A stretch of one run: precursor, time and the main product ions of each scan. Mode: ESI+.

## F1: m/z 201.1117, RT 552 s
101.129/0.034
111.086/0.283
129.054/0.894
145.096/0.033
147.077/0.068
155.062/0.050
169.055/0.067
170.941/0.058
173.085/0.051
183.105/1.000
184.076/0.038
186.139/0.034

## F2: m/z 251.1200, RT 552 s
188.132/0.072
190.992/0.046
204.995/0.104
207.060/0.057
219.000/0.211
223.029/1.000
233.159/0.130
236.922/0.040

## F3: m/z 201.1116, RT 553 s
101.093/0.034
111.076/0.251
129.048/0.806
147.130/0.058
155.108/0.062
157.177/0.037
169.090/0.069
171.037/0.043
173.074/0.043
183.088/1.000
184.047/0.035

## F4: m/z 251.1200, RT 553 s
188.142/0.037
191.015/0.038
205.050/0.110
207.104/0.062
209.102/0.047
218.997/0.216
223.028/1.000
233.229/0.120
237.114/0.038

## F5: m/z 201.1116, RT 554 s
101.089/0.047
111.056/0.246
129.062/0.864
145.101/0.037
147.042/0.055
155.053/0.048
157.109/0.033
169.089/0.073
171.065/0.040
173.066/0.060
183.084/1.000

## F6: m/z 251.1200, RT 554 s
191.012/0.040
205.030/0.078
207.095/0.055
209.058/0.031
219.065/0.214
223.045/1.000
233.169/0.143

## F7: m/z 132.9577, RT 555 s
86.114/0.189
87.062/0.223
88.055/0.071
88.939/1.000
90.075/0.033
91.088/0.040
100.997/0.742
105.047/0.227
115.107/0.055

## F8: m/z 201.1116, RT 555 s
101.075/0.042
111.105/0.296
129.065/0.824
145.131/0.044
147.136/0.062
154.991/0.065
157.019/0.036
169.016/0.076
173.153/0.037
183.094/1.000
186.053/0.031

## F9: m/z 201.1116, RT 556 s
101.092/0.041
111.085/0.240
129.064/0.828
147.128/0.064
155.080/0.057
169.024/0.054
171.019/0.041
173.075/0.042
183.132/1.000

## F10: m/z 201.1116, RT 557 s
101.108/0.043
111.091/0.274
129.090/0.833
155.037/0.049
157.115/0.040
169.032/0.071
171.029/0.039
173.096/0.043
183.106/1.000

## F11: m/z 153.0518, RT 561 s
93.058/0.083
107.100/0.143
109.059/0.056
111.120/0.152
121.058/1.000
123.037/0.035
125.077/0.375
135.059/0.838
136.122/0.040
139.140/0.100

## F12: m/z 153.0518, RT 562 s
93.117/0.088
97.131/0.038
107.101/0.140
111.083/0.173
121.034/1.000
123.065/0.061
125.077/0.414
135.083/0.707
136.101/0.047
139.070/0.084

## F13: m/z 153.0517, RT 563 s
95.086/0.053
109.102/0.085
111.096/0.148
121.054/1.000
123.117/0.047
125.077/0.420
135.082/0.728
136.041/0.080
139.095/0.071

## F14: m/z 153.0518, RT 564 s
83.110/0.059
121.082/1.000
125.100/0.462
135.089/0.815
136.139/0.057
139.123/0.073

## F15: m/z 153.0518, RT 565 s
81.074/0.044
83.102/0.035
93.109/0.077
95.098/0.047
107.109/0.139
109.067/0.070
110.114/0.032
111.108/0.163
121.058/1.000
123.073/0.043
125.053/0.429
135.044/0.799
136.127/0.057
139.048/0.066

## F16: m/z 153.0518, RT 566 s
81.098/0.049
83.116/0.048
93.124/0.122
95.120/0.041
97.082/0.047
107.148/0.172
109.121/0.042
111.148/0.167
121.066/1.000
123.056/0.041
125.069/0.427
135.061/0.814
136.046/0.073
138.895/0.088

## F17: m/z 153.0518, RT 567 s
83.094/0.046
95.116/0.048
107.073/0.148
109.113/0.077
121.023/1.000
123.046/0.036
125.075/0.390
135.079/0.764
136.077/0.033
139.052/0.074

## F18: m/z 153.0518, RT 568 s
93.130/0.090
107.117/0.130
109.142/0.078
121.052/1.000
125.166/0.375
135.097/0.729
136.149/0.058
139.057/0.076

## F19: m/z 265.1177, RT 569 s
136.164/0.057
147.159/0.137
219.185/0.118
223.138/0.053
237.139/0.058
247.274/1.000

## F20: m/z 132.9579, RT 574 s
87.101/0.116
88.001/0.066
88.938/1.000
90.032/0.043
91.084/0.036
101.034/0.554
105.059/0.221

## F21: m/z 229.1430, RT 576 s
83.085/0.040
111.042/0.073
129.102/0.379
141.081/0.047
147.042/0.433
181.100/0.108
193.095/0.113
197.036/0.056
200.978/0.036
211.112/1.000

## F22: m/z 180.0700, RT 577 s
105.042/1.000
134.100/0.065
135.110/0.030
152.174/0.122
162.052/0.314

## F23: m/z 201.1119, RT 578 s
101.133/0.046
111.089/0.259
129.075/0.859
147.094/0.067
155.160/0.045
169.053/0.087
171.034/0.035
173.125/0.034
183.100/1.000

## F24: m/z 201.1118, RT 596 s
101.082/0.036
111.045/0.278
113.104/0.034
129.037/0.952
147.074/0.097
155.126/0.053
157.129/0.039
169.022/0.109
173.012/0.081
183.062/1.000
185.072/0.266

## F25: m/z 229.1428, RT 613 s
129.101/0.344
141.091/0.032
147.079/0.424
183.156/0.032
187.151/0.045
193.144/0.080
197.085/0.070
201.188/0.032
211.153/1.000

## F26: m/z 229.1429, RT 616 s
111.093/0.091
129.101/0.419
141.149/0.046
147.082/0.472
183.165/0.034
187.092/0.046
193.228/0.119
197.209/0.042
201.187/0.041
202.184/0.054
211.191/1.000

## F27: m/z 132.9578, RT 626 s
87.033/0.141
88.005/0.075
88.971/1.000
90.077/0.053
101.023/0.765
105.072/0.866
115.150/0.062

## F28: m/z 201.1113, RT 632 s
101.115/0.037
111.079/0.228
129.042/0.875
145.098/0.039
147.154/0.066
157.106/0.033
159.172/0.053
169.096/0.077
173.073/0.078
183.097/1.000

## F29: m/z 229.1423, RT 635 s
85.089/0.047
111.118/0.061
129.102/0.373
147.057/0.537
173.150/0.032
187.174/0.085
193.151/0.100
197.078/0.106
201.038/0.045
202.133/0.034
211.100/1.000
212.112/0.045
214.112/0.035

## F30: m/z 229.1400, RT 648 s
111.144/0.081
129.090/0.378
141.091/0.046
147.046/0.457
173.146/0.038
183.118/0.031
187.172/0.054
193.094/0.102
197.008/0.114
201.151/0.078
211.133/1.000
212.141/0.048

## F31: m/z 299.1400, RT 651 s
198.101/0.056
211.157/0.049
212.129/0.058
225.143/0.053
226.147/0.100
227.153/0.044
238.176/0.067
239.173/0.166
240.155/0.182
253.181/0.049
254.183/0.166
255.206/0.134
256.176/0.065
257.172/0.148
269.200/0.042
271.207/1.000
272.179/0.076
281.208/0.095
282.190/0.173
284.157/0.272

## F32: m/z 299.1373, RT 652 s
198.123/0.060
211.177/0.051
212.183/0.057
225.172/0.054
226.176/0.116
227.194/0.045
238.199/0.069
239.219/0.158
240.195/0.202
253.226/0.055
254.238/0.161
255.253/0.158
256.216/0.065
257.220/0.159
269.229/0.042
271.236/1.000
272.234/0.079
281.249/0.095
282.199/0.153
284.219/0.270

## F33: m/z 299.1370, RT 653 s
198.134/0.059
211.150/0.058
212.160/0.071
225.181/0.055
226.162/0.119
227.163/0.054
238.204/0.066
239.185/0.166
240.192/0.213
253.216/0.064
254.216/0.163
255.248/0.170
256.211/0.065
257.219/0.175
269.225/0.042
271.239/1.000
272.233/0.096
281.230/0.095
282.218/0.146
284.216/0.280
285.204/0.032

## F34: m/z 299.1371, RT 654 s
198.098/0.061
211.182/0.061
212.154/0.083
225.161/0.069
226.157/0.127
227.169/0.057
238.187/0.071
239.209/0.191
240.207/0.258
241.214/0.034
253.197/0.061
254.210/0.163
255.234/0.167
256.204/0.088
257.213/0.168
269.221/0.043
271.235/1.000
272.217/0.123
281.255/0.099
282.204/0.152
283.210/0.033
284.198/0.273
285.162/0.040

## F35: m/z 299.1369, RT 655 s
198.100/0.061
211.124/0.050
212.147/0.072
225.136/0.066
226.152/0.145
227.144/0.056
238.155/0.065
239.168/0.177
240.181/0.228
241.232/0.032
253.153/0.055
254.195/0.165
255.198/0.178
256.201/0.081
257.161/0.184
269.168/0.049
271.189/1.000
272.183/0.110
281.250/0.105
282.171/0.154
284.191/0.249
285.159/0.042

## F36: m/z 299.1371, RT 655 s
198.113/0.066
211.156/0.045
212.174/0.073
225.138/0.058
226.155/0.125
227.209/0.060
238.199/0.071
239.186/0.180
240.172/0.225
241.200/0.033
253.188/0.057
254.184/0.159
255.221/0.176
256.216/0.091
257.215/0.164
269.196/0.047
271.207/1.000
272.234/0.126
281.211/0.086
282.199/0.157
283.288/0.035
284.196/0.246
285.155/0.042

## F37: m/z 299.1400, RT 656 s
198.152/0.071
211.158/0.054
212.213/0.062
225.202/0.069
226.144/0.137
227.154/0.054
238.213/0.070
239.187/0.179
240.204/0.216
241.221/0.031
253.233/0.052
254.233/0.147
255.228/0.165
256.229/0.073
257.230/0.158
269.245/0.041
271.234/1.000
272.239/0.133
281.182/0.111
282.213/0.147
284.205/0.262
285.202/0.037

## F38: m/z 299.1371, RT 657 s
198.127/0.053
211.149/0.066
212.181/0.071
225.176/0.062
226.168/0.122
227.169/0.050
238.213/0.061
239.210/0.185
240.202/0.198
253.233/0.073
254.236/0.171
255.245/0.162
256.215/0.077
257.224/0.189
269.208/0.041
271.257/1.000
272.243/0.118
281.221/0.099
282.195/0.161
284.179/0.290
285.217/0.033

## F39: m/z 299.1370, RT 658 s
198.124/0.054
211.138/0.038
212.133/0.072
225.154/0.070
226.174/0.134
227.160/0.050
238.199/0.056
239.143/0.150
240.167/0.214
253.196/0.045
254.204/0.163
255.201/0.176
256.194/0.078
257.197/0.169
269.228/0.044
271.209/1.000
272.204/0.112
281.216/0.109
282.169/0.155
283.178/0.030
284.224/0.270
285.179/0.034

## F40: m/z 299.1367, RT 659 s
198.118/0.069
211.125/0.055
212.138/0.065
225.120/0.064
226.135/0.109
227.160/0.050
238.155/0.069
239.166/0.179
240.174/0.202
241.170/0.032
253.213/0.063
254.182/0.154
255.205/0.164
256.176/0.072
257.204/0.149
269.148/0.034
271.204/1.000
272.186/0.110
281.235/0.105
282.188/0.158
283.197/0.030
284.177/0.278
285.165/0.032

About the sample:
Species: Homo sapiens
Instrument: LTQ Orbitrap Velos (Thermo Scientific)
Material: maternal plasma
Title: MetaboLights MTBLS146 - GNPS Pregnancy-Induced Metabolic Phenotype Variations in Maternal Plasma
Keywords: Homo sapiens
